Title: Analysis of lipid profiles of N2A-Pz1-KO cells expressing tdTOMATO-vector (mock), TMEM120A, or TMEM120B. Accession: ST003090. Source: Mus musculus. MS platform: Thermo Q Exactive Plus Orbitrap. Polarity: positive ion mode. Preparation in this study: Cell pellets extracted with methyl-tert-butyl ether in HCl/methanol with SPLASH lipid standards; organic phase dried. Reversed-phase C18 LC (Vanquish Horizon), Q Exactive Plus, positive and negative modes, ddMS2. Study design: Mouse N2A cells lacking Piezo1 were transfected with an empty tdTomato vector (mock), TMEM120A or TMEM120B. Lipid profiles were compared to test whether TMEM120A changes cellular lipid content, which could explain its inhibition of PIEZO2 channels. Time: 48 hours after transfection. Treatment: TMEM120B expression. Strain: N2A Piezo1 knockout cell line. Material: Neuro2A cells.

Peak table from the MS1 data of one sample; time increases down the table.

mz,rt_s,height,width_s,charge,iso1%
516.2478,556,7.2e4,6,-,-
376.3414,556,2.5e5,12,-,-
311.2184,556,2.4e5,13,-,-
439.3815,556,1.1e5,19,-,-
344.3152,556,1.1e5,23,-,-
481.3476,556,8.8e4,12,-,-
484.2808,556,7.6e4,11,-,-
440.3726,557,1.1e5,11,-,-
340.2476,557,6.9e4,12,-,-
546.2557,557,2.6e5,20,1,30
458.3142,557,9.1e4,9,-,-
394.2428,558,5.6e5,13,1,19
330.2995,558,1.8e5,14,1,24
334.2944,558,1.5e5,15,-,-
370.2944,558,3.5e5,13,1,25
399.1982,558,2.9e5,10,-,-
402.3742,558,1.8e5,13,-,-
588.4683,558,1.6e5,8,1,42
490.2922,559,4.5e5,10,1,25
344.2424,559,1.1e5,11,-,-
488.2741,559,9.9e4,8,1,28
554.3078,559,8.0e4,26,-,-
321.2392,559,2.4e5,16,-,-
624.3860,559,2.0e5,11,1,33
339.2498,559,1.0e5,9,-,-
343.1894,559,9.4e4,9,-,-
509.3303,560,1.8e5,7,1,28
321.2054,560,1.1e5,9,-,-
307.2235,560,9.5e4,10,-,-
394.3520,561,3.1e5,21,-,-
574.4527,561,2.7e5,9,1,34
338.2318,561,2.0e5,12,-,-
425.3659,561,1.5e5,14,-,-
421.3393,561,7.6e4,6,-,-
429.3179,561,7.3e4,17,-,-
399.3574,561,2.5e5,12,1,31
424.3624,562,5.6e5,16,-,-
326.2683,562,4.8e5,15,-,-
592.3364,562,3.2e5,11,1,40
331.2235,562,1.3e5,15,-,-
603.2981,562,1.1e5,14,-,-
532.4056,562,9.9e4,11,-,-
516.3882,562,8.9e4,16,-,-
580.3598,562,8.6e4,21,-,-
571.4598,563,2.7e5,16,-,-
468.3444,563,2.0e5,8,1,27
414.3570,563,1.1e5,17,-,-
408.3101,563,8.2e4,12,-,-
372.3465,563,2.6e5,21,1,26
1019.6051,563,1.0e5,7,-,-
973.6238,563,8.9e4,6,-,-
395.3554,563,8.6e4,19,-,-
397.2706,564,5.0e5,13,1,24
314.3410,564,3.2e5,12,-,-
600.3230,564,2.0e5,9,-,-
716.3965,564,8.4e4,11,-,-
576.2788,564,7.8e4,10,-,-
534.2946,564,6.0e5,12,-,-
594.3753,564,2.5e5,11,-,-
699.3701,564,1.8e5,11,-,-
1021.6216,564,1.3e5,4,1,63
618.3600,564,1.3e5,10,1,51
327.2716,564,1.2e5,13,-,-
572.3609,564,1.0e5,13,-,-
375.2498,564,7.1e4,19,-,-
991.6704,565,4.9e5,6,1,67
1039.6679,565,3.3e5,5,1,60
554.3919,565,1.7e5,8,1,33
997.6238,565,1.3e5,5,1,51
518.8228,565,9.2e4,5,-,-
608.3910,565,3.9e5,16,1,40
1013.6522,565,2.4e5,5,1,58
610.2788,565,1.3e5,12,-,-
1000.6416,565,8.1e4,6,-,-
477.3575,565,7.7e4,9,-,-
535.3559,565,7.2e4,18,-,-
623.3155,566,4.4e5,11,1,31
341.3044,566,3.4e5,20,1,32
1044.7051,566,2.3e5,5,1,34
535.2985,566,1.7e5,13,-,-
355.1895,566,1.6e5,11,-,-
597.4590,566,1.1e5,8,-,-
1066.6871,566,1.0e5,3,-,-
691.3134,566,7.9e4,3,-,-
792.0022,566,7.4e4,6,2,72
492.3233,567,6.5e5,12,1,37
1045.6207,567,1.3e5,6,1,37
778.9942,567,1.2e5,5,2,58
650.5088,567,9.9e4,10,-,-
315.3444,567,9.2e4,11,-,-
464.4300,567,8.7e4,20,-,-
595.3788,567,7.4e4,13,-,-
336.3253,567,2.2e5,13,-,-
663.5212,567,2.0e5,8,-,-
478.3246,567,1.5e5,5,1,49
450.4147,567,8.8e4,16,-,-
565.3120,567,8.1e4,7,-,-
385.2916,567,7.7e4,13,-,-
354.2994,567,7.3e4,12,-,-
372.2160,568,1.9e5,13,1,36
381.3397,568,1.2e5,11,-,-
652.4170,568,1.0e5,8,1,48
361.2337,568,3.6e5,9,-,-
588.3432,568,2.1e5,10,-,-
563.4038,568,1.7e5,10,-,-
531.3287,568,1.6e5,6,2,63
550.2894,569,6.7e5,11,1,34
363.3096,569,1.3e5,11,-,-
333.2992,569,1.2e5,16,-,-
724.4743,569,1.1e5,6,-,-
610.3340,569,8.9e4,11,-,-
442.2944,569,8.8e4,14,-,-
645.2976,569,7.0e4,10,-,-
649.5057,569,1.7e5,8,-,-
470.3832,569,1.1e5,12,-,-
572.2710,569,1.0e5,8,-,-
384.3100,569,9.5e4,12,-,-
570.2766,569,6.9e4,6,-,-
380.3362,570,4.7e5,15,-,-
548.2950,570,3.6e5,8,1,27
350.3257,570,3.0e5,20,-,-
543.5088,570,8.7e4,10,-,-
587.3465,570,8.7e4,8,-,-
420.1825,570,7.3e4,8,-,-
422.1796,570,7.1e4,15,-,-
377.1715,570,7.0e4,11,-,-
376.1592,571,4.7e5,9,1,13
562.4011,571,3.6e5,12,-,-
556.3232,571,2.2e5,22,-,-
478.3269,571,1.3e5,4,-,-
485.5029,571,9.6e4,9,-,-
471.3073,571,8.2e4,17,-,-
398.2318,571,6.4e5,10,1,28
576.4164,571,3.4e5,13,-,-
677.5366,571,8.4e4,12,-,-
433.3314,571,7.5e4,9,-,-
355.2811,571,6.8e4,20,-,-
440.2788,572,5.8e5,12,1,37
308.2294,572,4.5e5,11,-,-
344.3515,572,1.5e5,11,-,-
426.2630,572,1.0e5,15,-,-
576.3288,572,9.2e4,9,-,-
664.5244,572,8.4e4,13,-,-
622.4817,572,8.2e4,5,-,-
351.3291,572,7.0e4,19,-,-
400.3777,572,3.4e5,13,-,-
476.2747,572,2.3e5,8,1,26
534.3545,572,2.2e5,11,-,-
316.2840,572,1.8e5,15,-,-
391.1298,572,1.3e5,8,-,-
474.3952,572,1.2e5,9,-,-
367.3199,572,8.3e4,18,-,-
362.2374,572,7.5e4,8,-,-
505.3450,572,7.4e4,10,-,-
1007.6080,573,1.7e5,6,1,62
999.6381,573,1.1e5,7,-,-
514.3222,573,9.1e4,7,-,-
598.3705,573,8.8e4,7,-,-
589.3469,573,7.8e4,12,-,-
933.5918,573,6.9e4,6,-,-
352.2606,573,3.4e5,11,-,-
340.2920,573,2.8e5,13,-,-
622.4067,573,1.7e5,10,-,-
577.4202,573,1.5e5,12,-,-
848.6286,573,1.4e5,8,-,-
997.6212,573,1.4e5,7,1,62
650.4016,573,1.0e5,8,-,-
384.2161,573,1.0e5,9,-,-
497.2787,573,8.1e4,11,-,-
463.2813,573,7.2e4,14,-,-
634.4066,574,2.1e5,16,1,44
975.6392,574,1.5e5,8,1,73
357.2159,574,1.2e5,6,-,-
413.2063,574,9.3e4,7,-,-
1005.6134,574,8.0e4,11,1,76
1080.6335,574,7.6e4,7,-,-
386.3620,574,6.9e4,33,-,-
513.3183,574,3.3e5,8,-,-
319.2836,574,3.3e5,11,1,20
770.4799,574,2.4e5,23,-,-
406.3883,574,1.7e5,13,1,28
354.2576,574,1.6e5,9,-,-
420.4039,574,1.2e5,23,-,-
620.3907,574,1.2e5,15,-,-
368.3152,574,1.0e5,7,-,-
524.3140,574,9.9e4,6,-,-
311.2547,574,9.7e4,7,-,-
540.3285,574,9.1e4,18,-,-
710.4584,574,7.3e4,16,-,-
527.4338,575,2.5e5,18,-,-
627.3500,575,2.2e5,7,-,-
804.6027,575,1.8e5,11,1,46
609.3385,575,1.6e5,13,-,-
423.2863,575,1.6e5,13,1,32
752.4694,575,9.1e4,26,1,51
739.4012,575,7.6e4,9,-,-
303.2311,575,7.1e4,8,-,-
1047.6367,575,1.3e5,13,-,-
363.2886,575,1.0e5,9,-,-
460.3263,575,9.1e4,12,-,-
666.4328,576,4.8e5,11,1,42
688.4146,576,1.7e5,14,1,47
478.3216,576,8.0e4,5,-,-
462.2960,576,7.7e4,9,-,-
668.4489,576,2.1e5,10,1,50
1039.6679,576,1.8e5,6,-,-
341.2655,576,1.8e5,9,-,-
1025.6551,576,1.7e5,6,1,68
495.3076,576,1.4e5,8,-,-
628.3529,576,1.2e5,11,-,-
526.3646,576,1.0e5,10,-,-
690.4304,576,8.9e4,11,-,-
336.3101,577,5.9e5,11,1,31
1066.6871,577,3.0e5,6,1,27
1050.7458,577,2.8e5,5,1,58
626.3393,577,2.1e5,10,-,-
550.3754,577,1.3e5,30,-,-
1048.6398,577,1.0e5,7,1,80
792.0026,577,7.0e4,4,-,-
528.3915,577,6.7e5,14,-,-
306.2996,577,2.2e5,23,-,-
636.2943,577,1.4e5,10,-,-
444.4040,577,1.0e5,9,-,-
522.7356,577,9.7e4,7,-,-
549.3141,577,9.6e4,6,-,-
691.3132,577,9.4e4,16,-,-
805.0099,577,8.9e4,7,2,100
638.2953,577,8.7e4,8,-,-
307.2624,577,7.3e4,33,-,-
464.3578,578,1.4e5,9,-,-
609.4588,578,1.4e5,12,-,-
623.4745,578,1.2e5,13,-,-
401.3812,578,9.9e4,12,-,-
567.3545,578,8.1e4,9,-,-
1072.7269,578,7.9e4,9,1,56
1065.6838,578,4.9e5,6,-,-
303.2523,578,4.0e5,12,1,22
363.1712,578,3.6e5,11,-,-
580.4073,578,2.5e5,12,1,30
760.5762,578,2.4e5,17,1,51
561.3142,578,2.1e5,13,-,-
698.4588,578,1.9e5,13,-,-
436.2605,578,1.1e5,6,-,-
665.4853,578,9.6e4,5,-,-
636.4223,579,2.4e5,22,-,-
544.8379,579,8.8e4,13,-,-
494.3595,579,1.1e5,15,-,-
439.4250,579,1.1e5,12,-,-
353.3236,579,8.2e4,8,-,-
560.3102,580,6.7e5,15,-,-
552.3288,580,3.2e5,23,1,32
325.2342,580,2.7e5,12,-,-
320.2789,580,1.8e5,12,-,-
629.3140,580,1.3e5,9,-,-
321.2054,580,9.0e4,10,-,-
602.2946,580,8.0e4,6,-,-
343.2108,581,1.3e5,10,-,-
385.1531,581,1.0e5,12,-,-
534.3039,581,7.6e4,12,-,-
521.9763,581,7.2e4,9,-,-
638.4014,581,1.2e5,9,1,34
362.3620,581,9.5e4,11,-,-
699.4624,581,8.7e4,10,-,-
733.5166,581,8.1e4,5,-,-
408.2291,582,1.1e5,11,-,-
374.3022,582,7.1e4,12,-,-
492.3077,582,5.7e5,12,1,27
681.3597,582,1.3e5,8,1,38
364.1745,582,8.6e4,9,-,-
711.5037,582,7.9e4,10,-,-
566.3809,583,8.8e4,18,-,-
443.3334,583,8.7e4,13,-,-
364.3413,583,7.9e4,11,-,-
550.4041,583,7.1e4,6,-,-
352.3203,583,2.5e5,14,-,-
320.2424,583,1.1e5,19,-,-
334.3308,583,7.5e4,16,-,-
1001.6548,584,6.4e5,13,1,54
983.6085,584,4.2e5,9,1,54
716.5503,584,2.6e5,19,1,52
508.3028,584,1.6e5,11,1,41
509.3333,584,1.0e5,12,-,-
331.2083,584,7.6e4,12,-,-
1023.6367,584,5.8e5,7,1,51
567.4123,584,2.0e5,8,1,33
532.3284,584,1.5e5,7,-,-
637.4258,584,1.1e5,13,-,-
463.3002,584,9.1e4,10,-,-
712.0054,584,7.4e4,4,-,-
518.2636,585,1.9e5,11,-,-
578.3443,585,1.2e5,21,-,-
610.4067,585,1.0e5,10,-,-
317.2468,585,8.0e4,7,-,-
1006.5930,585,7.7e4,13,-,-
981.5899,585,4.4e5,8,1,56
581.4280,585,1.8e5,16,1,38
439.2813,585,1.6e5,16,-,-
588.3579,585,1.3e5,9,-,-
628.4982,586,5.0e5,17,-,-
692.4482,586,1.4e5,10,1,55
771.4832,586,1.3e5,20,-,-
580.3962,586,1.0e5,13,-,-
1003.6609,586,1.0e5,15,-,-
1008.6987,586,8.8e4,5,-,-
625.9674,586,8.8e4,7,-,-
539.3336,586,7.7e4,10,-,-
1003.5719,586,1.4e5,10,1,70
320.3152,586,1.4e5,13,-,-
360.2314,586,1.1e5,10,-,-
486.3450,586,9.3e4,11,-,-
962.6167,586,7.7e4,5,-,-
982.0914,586,7.0e4,9,-,-
1005.5898,587,1.4e5,9,-,-
519.2669,587,8.9e4,7,-,-
672.5242,587,3.8e5,17,-,-
587.3545,587,3.8e5,10,-,-
1003.7064,587,1.6e5,4,1,59
662.4378,587,1.5e5,15,1,41
704.4459,587,1.3e5,13,1,36
689.4906,587,1.2e5,10,-,-
594.3520,588,2.1e5,11,-,-
308.2577,588,1.5e5,10,-,-
337.1555,588,1.4e5,8,-,-
395.3554,588,1.4e5,16,-,-
961.6595,588,1.3e5,6,-,-
667.4776,588,1.2e5,7,2,84
416.2424,588,8.6e4,16,-,-
629.5017,589,1.8e5,19,-,-
520.3159,589,1.7e5,8,-,-
983.6410,589,1.5e5,5,1,52
724.4745,589,1.2e5,9,-,-
640.4173,589,1.1e5,9,-,-
660.4220,589,8.1e4,16,-,-
680.4120,589,7.8e4,11,1,47
586.3446,589,7.6e4,12,-,-
439.3816,589,1.9e5,14,-,-
512.3339,589,1.8e5,13,-,-
672.4197,589,1.6e5,13,-,-
673.5277,589,1.4e5,17,1,29
594.4118,589,1.0e5,11,-,-
508.3560,589,9.5e4,9,-,-
554.3230,590,4.7e5,10,1,35
421.2705,590,3.0e5,15,-,-
530.5327,590,2.8e5,9,1,18
595.3554,590,8.9e4,10,-,-
534.2268,590,8.6e4,14,-,-
962.6633,590,7.6e4,7,-,-
399.3074,590,7.1e4,13,-,-
305.2468,590,7.0e4,13,-,-
532.3371,590,1.9e5,6,-,-
456.3076,590,1.5e5,14,-,-
452.3728,590,9.2e4,4,-,-
573.5363,590,7.5e4,9,-,-
394.3520,591,4.8e5,16,-,-
694.4642,591,2.3e5,13,-,-
654.4329,592,3.8e5,11,1,41
645.9662,592,1.1e5,7,2,52
676.4150,592,8.8e4,7,-,-
422.2740,592,8.3e4,18,-,-
311.2577,593,1.2e5,13,-,-
373.3094,593,9.8e4,19,-,-
332.3153,593,2.3e5,10,-,-
380.3364,593,2.0e5,9,-,-
351.2135,593,1.4e5,21,-,-
554.1750,593,8.2e4,9,-,-
309.2393,594,6.6e5,11,1,18
645.4645,594,1.7e5,6,-,-
695.4675,594,8.1e4,17,-,-
324.2891,594,7.4e4,12,-,-
1009.6239,595,9.2e4,8,-,-
377.3255,595,9.1e4,15,-,-
438.2973,595,4.3e5,11,1,22
363.3097,595,1.6e5,9,1,28
355.2989,595,7.3e4,23,-,-
552.3053,596,4.5e5,12,1,36
385.2917,596,3.1e5,10,1,27
390.3359,596,2.0e5,28,-,-
623.4519,596,1.2e5,10,2,89
374.3622,596,3.9e5,13,1,26
677.4571,596,2.1e5,21,-,-
462.2952,597,2.9e5,13,-,-
464.4304,597,9.6e4,16,-,-
862.6449,597,9.3e4,8,1,49
352.2533,597,9.1e4,13,-,-
574.2872,597,7.7e4,13,-,-
346.2946,597,2.8e5,14,1,25
412.4143,597,2.0e5,11,-,-
365.3045,597,8.3e4,13,-,-
536.3316,597,7.2e4,6,-,-
385.3781,597,7.1e4,10,-,-
601.4388,598,1.1e5,10,1,37
676.4536,598,5.1e5,22,-,-
351.2499,598,3.9e5,14,-,-
329.2680,598,3.6e5,13,1,20
514.3497,598,2.7e5,10,1,27
584.4723,599,5.3e5,17,1,33
401.3732,599,2.4e5,12,1,25
601.9405,599,9.7e4,5,-,-
506.3591,599,7.4e4,10,-,-
674.4378,601,6.9e4,12,-,-
